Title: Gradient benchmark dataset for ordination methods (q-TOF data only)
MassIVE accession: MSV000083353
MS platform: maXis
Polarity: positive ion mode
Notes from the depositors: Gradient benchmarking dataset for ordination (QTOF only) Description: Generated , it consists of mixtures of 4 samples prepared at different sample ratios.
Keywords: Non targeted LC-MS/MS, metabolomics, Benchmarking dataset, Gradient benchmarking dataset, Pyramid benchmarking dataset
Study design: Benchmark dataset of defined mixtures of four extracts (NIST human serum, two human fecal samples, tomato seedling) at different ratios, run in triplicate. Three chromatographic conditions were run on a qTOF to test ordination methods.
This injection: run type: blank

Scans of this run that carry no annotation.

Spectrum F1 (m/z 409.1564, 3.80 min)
mz:123.0387 int:21; mz:147.9602 int:19; mz:184.1047 int:18; mz:216.0747 int:18; mz:264.2932 int:18; mz:289.1049 int:33; mz:317.2069 int:19; mz:339.2175 int:129; mz:340.2231 int:30; mz:357.2192 int:22; mz:409.1609 int:999

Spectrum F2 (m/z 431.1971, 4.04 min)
mz:85.0649 int:37; mz:97.0281 int:34; mz:105.0680 int:129; mz:107.0918 int:34; mz:133.0365 int:38; mz:133.0629 int:999; mz:134.0661 int:108; mz:189.0395 int:30; mz:279.1306 int:35

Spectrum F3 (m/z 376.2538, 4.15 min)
mz:126.0542 int:68; mz:151.9743 int:58; mz:209.1305 int:347; mz:218.1350 int:118; mz:231.0676 int:57; mz:269.9413 int:59; mz:274.1863 int:73; mz:275.1761 int:291; mz:281.1404 int:61; mz:292.2022 int:389; mz:293.1888 int:326; mz:302.1835 int:480; mz:303.1851 int:106; mz:305.2223 int:59; mz:313.2007 int:55; mz:319.1826 int:77; mz:331.2133 int:160; mz:332.1015 int:65; mz:333.1514 int:65; mz:337.2075 int:94; mz:376.2592 int:999

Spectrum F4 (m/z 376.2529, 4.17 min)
mz:125.0704 int:27; mz:126.0541 int:24; mz:208.1436 int:45; mz:209.1282 int:217; mz:210.1159 int:24; mz:218.1280 int:109; mz:219.1132 int:30; mz:274.1917 int:17; mz:275.1746 int:115; mz:276.1762 int:24; mz:292.2010 int:338; mz:293.1873 int:199; mz:294.1874 int:35; mz:302.1856 int:358; mz:303.1884 int:70; mz:358.2473 int:38; mz:376.2581 int:999

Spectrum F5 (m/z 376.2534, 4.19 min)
mz:125.0697 int:33; mz:126.0533 int:33; mz:191.1167 int:17; mz:208.1437 int:78; mz:209.1280 int:263; mz:210.1281 int:34; mz:218.1283 int:121; mz:219.1151 int:36; mz:274.1906 int:18; mz:275.1753 int:148; mz:276.1782 int:23; mz:292.2014 int:355; mz:293.1868 int:205; mz:294.1902 int:29; mz:302.1856 int:386; mz:303.1890 int:68; mz:343.2254 int:14; mz:358.2478 int:36; mz:376.2587 int:999

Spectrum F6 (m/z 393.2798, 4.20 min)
mz:209.1288 int:87; mz:275.1764 int:47; mz:292.2017 int:110; mz:293.1862 int:93; mz:302.1858 int:192; mz:303.1867 int:34; mz:376.2582 int:999; mz:377.2611 int:201

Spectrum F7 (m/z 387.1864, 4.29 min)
mz:175.0147 int:999; mz:176.0194 int:99; mz:193.0311 int:65; mz:227.0451 int:167; mz:231.0772 int:141; mz:275.0614 int:45; mz:331.1302 int:238; mz:332.1407 int:42

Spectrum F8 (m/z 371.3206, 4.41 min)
mz:109.1036 int:31; mz:211.2038 int:39; mz:229.9212 int:31; mz:247.9313 int:107; mz:248.9748 int:42; mz:254.9146 int:31; mz:268.2625 int:999; mz:269.2688 int:141; mz:271.9272 int:61; mz:274.9225 int:32; mz:290.9358 int:31; mz:297.9389 int:34; mz:309.9570 int:51; mz:311.9487 int:59; mz:312.9382 int:35; mz:313.9550 int:35; mz:316.9493 int:33; mz:327.2245 int:31; mz:331.9544 int:36; mz:355.9441 int:49

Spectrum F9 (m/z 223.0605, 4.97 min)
mz:169.0340 int:441; mz:171.0095 int:220; mz:189.0186 int:136; mz:190.9979 int:754; mz:192.0009 int:377; mz:192.9942 int:102; mz:196.9703 int:108; mz:207.0334 int:784; mz:208.0292 int:147; mz:209.0106 int:999; mz:210.0095 int:205; mz:214.9932 int:145

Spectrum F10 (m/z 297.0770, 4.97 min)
mz:84.9611 int:47; mz:133.1042 int:41; mz:189.0054 int:50; mz:194.8799 int:41; mz:207.0264 int:57; mz:225.0399 int:352; mz:226.0397 int:45; mz:227.0252 int:53; mz:229.0063 int:62; mz:229.9998 int:55; mz:231.0081 int:41; mz:248.9893 int:131; mz:250.9823 int:64; mz:265.0201 int:187; mz:266.0232 int:67; mz:267.0017 int:657; mz:267.9998 int:240; mz:268.9969 int:122; mz:281.0498 int:112; mz:282.0491 int:85; mz:283.0315 int:999; mz:284.0306 int:149; mz:285.0220 int:170; mz:287.0057 int:43

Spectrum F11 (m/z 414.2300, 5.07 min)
mz:119.0878 int:88; mz:189.0088 int:113; mz:313.2088 int:108; mz:321.2079 int:106; mz:355.2049 int:99; mz:356.8300 int:85; mz:396.2260 int:999; mz:397.2281 int:254

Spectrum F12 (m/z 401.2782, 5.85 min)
mz:115.9605 int:605; mz:116.9708 int:260; mz:117.9576 int:312; mz:119.9524 int:168; mz:133.9718 int:999; mz:135.9735 int:168; mz:148.9625 int:360; mz:151.9853 int:212; mz:185.9471 int:195; mz:204.9653 int:235; mz:229.9282 int:238; mz:243.9374 int:239; mz:245.9340 int:187; mz:247.9331 int:620; mz:274.9273 int:198; mz:311.9441 int:217; mz:313.9458 int:203; mz:329.9545 int:166; mz:330.9347 int:174; mz:331.9540 int:377; mz:334.9492 int:163; mz:337.2030 int:168; mz:339.2226 int:605; mz:353.9648 int:171; mz:357.2250 int:168; mz:373.9599 int:200; mz:376.9448 int:222; mz:393.9707 int:374

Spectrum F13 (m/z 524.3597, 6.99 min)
mz:104.1056 int:144; mz:124.9965 int:44; mz:184.0707 int:999; mz:185.0732 int:56; mz:258.1116 int:43; mz:271.1229 int:47; mz:275.1745 int:42; mz:506.3584 int:70

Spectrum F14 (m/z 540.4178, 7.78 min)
mz:102.0903 int:82; mz:121.1052 int:45; mz:123.1045 int:102; mz:256.2599 int:119; mz:283.2581 int:209; mz:284.2650 int:120; mz:303.0378 int:46; mz:340.3214 int:999; mz:341.3224 int:195; mz:366.3357 int:174

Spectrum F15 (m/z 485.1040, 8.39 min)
mz:223.0607 int:52; mz:225.0602 int:102; mz:226.0447 int:105; mz:227.0405 int:53; mz:299.0582 int:104; mz:299.0858 int:60; mz:302.0652 int:183; mz:408.2399 int:80; mz:485.1102 int:999

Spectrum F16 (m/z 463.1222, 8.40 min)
mz:167.0552 int:91; mz:207.0313 int:87; mz:223.0640 int:412; mz:224.0627 int:101; mz:225.0416 int:937; mz:226.0426 int:196; mz:227.0365 int:85; mz:267.0019 int:64; mz:281.0540 int:105; mz:283.0287 int:87; mz:285.0103 int:138; mz:286.0148 int:50; mz:299.0612 int:999; mz:300.0618 int:164; mz:301.0617 int:128; mz:302.0581 int:32; mz:303.0251 int:38; mz:355.0703 int:89; mz:357.0625 int:31

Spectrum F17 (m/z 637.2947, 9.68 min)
mz:147.1178 int:88; mz:239.0473 int:81; mz:295.1100 int:39; mz:337.0238 int:452; mz:338.0273 int:59; mz:393.0863 int:584; mz:394.0911 int:60; mz:469.1200 int:109; mz:470.1158 int:30; mz:525.1794 int:439; mz:526.1836 int:150; mz:581.2424 int:999; mz:582.2450 int:316; mz:583.2490 int:56

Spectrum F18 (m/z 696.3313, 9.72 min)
mz:141.1294 int:40; mz:147.1165 int:86; mz:239.0439 int:43; mz:337.0291 int:85; mz:393.0855 int:248; mz:469.1112 int:67; mz:525.1830 int:204; mz:525.5049 int:45; mz:526.1913 int:41; mz:581.2448 int:573; mz:582.2541 int:180; mz:583.2421 int:41; mz:637.3077 int:239; mz:638.2822 int:71; mz:659.1942 int:70; mz:659.2906 int:999

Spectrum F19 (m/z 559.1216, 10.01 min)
mz:223.0707 int:733; mz:224.0708 int:999; mz:225.0413 int:698; mz:287.0105 int:747; mz:301.0510 int:908; mz:302.0626 int:559; mz:355.0615 int:594; mz:356.0698 int:692; mz:357.0478 int:587; mz:395.0793 int:761

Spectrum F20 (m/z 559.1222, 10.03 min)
mz:159.0837 int:173; mz:167.0552 int:158; mz:207.0361 int:155; mz:223.0618 int:712; mz:224.0679 int:369; mz:225.0598 int:775; mz:226.0398 int:634; mz:227.0380 int:686; mz:240.0854 int:199; mz:269.9896 int:166; mz:284.9854 int:170; mz:285.0117 int:357; mz:286.0055 int:632; mz:287.0033 int:391; mz:299.0678 int:199; mz:300.0691 int:285; mz:301.0254 int:179; mz:301.0587 int:979; mz:302.0581 int:259; mz:303.0229 int:171; mz:304.0170 int:263; mz:355.0772 int:431; mz:356.0588 int:183; mz:357.0685 int:999; mz:358.0702 int:293

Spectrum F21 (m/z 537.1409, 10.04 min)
mz:167.0545 int:151; mz:207.0277 int:66; mz:223.0650 int:734; mz:224.0636 int:127; mz:225.0432 int:749; mz:226.0428 int:124; mz:227.0205 int:54; mz:227.0363 int:68; mz:243.0584 int:42; mz:267.0027 int:101; mz:281.0496 int:108; mz:282.0490 int:64; mz:283.0273 int:43; mz:285.0103 int:875; mz:286.0085 int:168; mz:287.0068 int:121; mz:297.0812 int:65; mz:299.0628 int:685; mz:300.0634 int:213; mz:301.0619 int:101; mz:303.0180 int:170; mz:304.0170 int:87; mz:355.0704 int:999; mz:356.0710 int:298; mz:357.0671 int:129; mz:359.0302 int:103; mz:371.1011 int:85; mz:373.0767 int:96

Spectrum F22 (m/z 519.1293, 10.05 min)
mz:149.0426 int:236; mz:167.0556 int:438; mz:168.0571 int:138; mz:223.0649 int:101; mz:225.0459 int:195; mz:226.0440 int:68; mz:227.0521 int:61; mz:240.0982 int:99; mz:281.0545 int:121; mz:282.0553 int:49; mz:283.0334 int:82; mz:299.0601 int:999; mz:300.0581 int:251; mz:301.0618 int:129; mz:326.9613 int:70; mz:328.9656 int:56; mz:341.0192 int:72; mz:344.9740 int:180; mz:345.9833 int:74; mz:359.0279 int:58; mz:362.9857 int:58; mz:416.0363 int:50

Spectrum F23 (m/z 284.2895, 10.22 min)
mz:88.0778 int:401; mz:93.0671 int:218; mz:95.0847 int:398; mz:100.0785 int:315; mz:102.0870 int:412; mz:111.0818 int:254; mz:115.9602 int:317; mz:116.9657 int:223; mz:121.0997 int:353; mz:131.0002 int:216; mz:135.1132 int:218; mz:172.1711 int:200; mz:174.8602 int:349; mz:179.1837 int:200; mz:200.2032 int:212; mz:202.8675 int:241; mz:210.8808 int:578; mz:220.8758 int:257; mz:226.8924 int:205; mz:228.8923 int:999; mz:230.8642 int:218; mz:233.8931 int:182; mz:235.8955 int:245; mz:238.8835 int:367; mz:242.2470 int:266; mz:246.9053 int:639; mz:251.9133 int:250; mz:256.8716 int:236

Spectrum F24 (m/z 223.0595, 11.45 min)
mz:96.9369 int:91; mz:102.9495 int:85; mz:132.9582 int:215; mz:153.0068 int:76; mz:155.9731 int:108; mz:156.9780 int:96; mz:164.9666 int:83; mz:169.0357 int:371; mz:171.0161 int:216; mz:172.9963 int:74; mz:177.9640 int:87; mz:191.0000 int:789; mz:192.0024 int:236; mz:192.9982 int:100; mz:196.9755 int:150; mz:207.0330 int:634; mz:208.0263 int:187; mz:209.0111 int:999; mz:209.0928 int:74; mz:210.0128 int:182; mz:211.0004 int:96; mz:213.0155 int:83; mz:216.9727 int:77

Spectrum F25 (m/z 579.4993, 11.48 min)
mz:95.0835 int:133; mz:100.0728 int:55; mz:123.1146 int:64; mz:124.1195 int:60; mz:137.1348 int:53; mz:153.0380 int:48; mz:163.1488 int:114; mz:180.1745 int:103; mz:181.1788 int:69; mz:198.1854 int:77; mz:208.1674 int:90; mz:210.1532 int:61; mz:225.0512 int:48; mz:226.1802 int:999; mz:227.1849 int:215; mz:245.1810 int:70; mz:279.0765 int:49; mz:295.1621 int:54; mz:319.2945 int:109; mz:336.3206 int:122

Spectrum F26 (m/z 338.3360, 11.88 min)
mz:83.0835 int:252; mz:93.0688 int:564; mz:95.0825 int:544; mz:97.0633 int:368; mz:97.0995 int:626; mz:100.0748 int:683; mz:107.0838 int:931; mz:109.0994 int:631; mz:111.0788 int:637; mz:111.1163 int:547; mz:114.0909 int:563; mz:121.0997 int:999; mz:123.1148 int:245; mz:125.0944 int:379; mz:128.1062 int:380; mz:135.1148 int:777; mz:139.1112 int:418; mz:142.1219 int:282; mz:149.1305 int:800; mz:153.1257 int:196; mz:163.1478 int:248; mz:184.1689 int:306; mz:191.1783 int:237; mz:195.1740 int:276; mz:205.1976 int:218; mz:296.3300 int:323; mz:303.3029 int:375; mz:321.3125 int:306

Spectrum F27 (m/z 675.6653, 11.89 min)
mz:95.0854 int:41; mz:109.0994 int:44; mz:111.1159 int:56; mz:114.0907 int:46; mz:121.0999 int:35; mz:123.1168 int:36; mz:125.0955 int:36; mz:128.1072 int:43; mz:135.1156 int:70; mz:142.1228 int:59; mz:149.1315 int:68; mz:156.1382 int:30; mz:163.1490 int:62; mz:170.1528 int:35; mz:177.1618 int:41; mz:184.1685 int:50; mz:198.1848 int:38; mz:212.1999 int:52; mz:226.2165 int:37; mz:240.2332 int:38; mz:254.2479 int:58; mz:303.3022 int:158; mz:304.3065 int:37; mz:321.3154 int:351; mz:322.3162 int:75; mz:338.3413 int:999; mz:339.3458 int:250

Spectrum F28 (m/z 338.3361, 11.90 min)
mz:81.0684 int:149; mz:93.0681 int:473; mz:95.0838 int:788; mz:97.0632 int:500; mz:97.0998 int:729; mz:100.0739 int:658; mz:107.0843 int:871; mz:109.0996 int:655; mz:111.0789 int:723; mz:111.1150 int:476; mz:114.0903 int:648; mz:121.0998 int:919; mz:123.1153 int:271; mz:125.0946 int:463; mz:128.1059 int:330; mz:135.1155 int:999; mz:139.1102 int:388; mz:142.1215 int:159; mz:149.1315 int:607; mz:153.1263 int:192; mz:156.1385 int:155; mz:163.1481 int:291; mz:177.1631 int:348; mz:191.1776 int:235; mz:296.3310 int:454; mz:303.3033 int:351; mz:321.3163 int:353; mz:338.3405 int:489

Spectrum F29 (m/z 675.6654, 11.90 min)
mz:97.0990 int:38; mz:109.0995 int:38; mz:111.1156 int:56; mz:114.0896 int:49; mz:121.0997 int:31; mz:128.1053 int:41; mz:135.1154 int:74; mz:139.1113 int:32; mz:142.1219 int:49; mz:149.1317 int:60; mz:156.1378 int:35; mz:163.1479 int:45; mz:170.1522 int:31; mz:184.1688 int:44; mz:191.1797 int:32; mz:198.1851 int:39; mz:212.1999 int:31; mz:226.2163 int:38; mz:240.2319 int:38; mz:254.2479 int:33; mz:268.2628 int:33; mz:282.2788 int:32; mz:303.3039 int:212; mz:304.3074 int:47; mz:321.3148 int:328; mz:322.3189 int:62; mz:338.3412 int:999; mz:339.3439 int:248

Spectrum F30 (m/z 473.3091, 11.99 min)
mz:249.0687 int:302; mz:250.0723 int:59; mz:251.0487 int:109; mz:305.1316 int:648; mz:306.1415 int:46; mz:361.1950 int:999; mz:362.1981 int:379; mz:363.1665 int:57; mz:363.1918 int:69; mz:417.2492 int:82
